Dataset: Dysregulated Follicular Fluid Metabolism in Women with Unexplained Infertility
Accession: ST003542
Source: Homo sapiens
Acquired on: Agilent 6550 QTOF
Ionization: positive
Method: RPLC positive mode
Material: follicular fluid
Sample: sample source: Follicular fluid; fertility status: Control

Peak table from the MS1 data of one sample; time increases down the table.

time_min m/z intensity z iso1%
22.68 160.095 3.9e2 - -
22.72 125.069 6.1e2 - -
22.72 171.057 4.6e2 - -
22.72 205.082 4.5e2 - -
22.72 277.975 3.6e2 - -
22.76 317.239 4.7e2 - -
22.78 146.026 3.5e2 - -
22.79 145.041 9.2e2 - -
22.79 147.982 4.3e2 - -
22.79 154.131 3.4e2 - -
22.81 317.025 3.8e2 - -
22.83 117.954 5.0e2 - -
22.83 213.014 4.1e2 - -
22.83 362.178 3.9e2 - -
22.83 197.076 3.9e2 - -
22.84 113.023 8.3e2 - -
22.84 161.056 5.3e2 - -
22.84 205.046 4.9e2 - -
22.86 199.088 5.8e2 - -
22.86 144.995 5.8e2 - -
22.86 149.130 3.7e2 - -
22.88 125.094 7.6e2 - -
22.88 289.066 3.7e2 - -
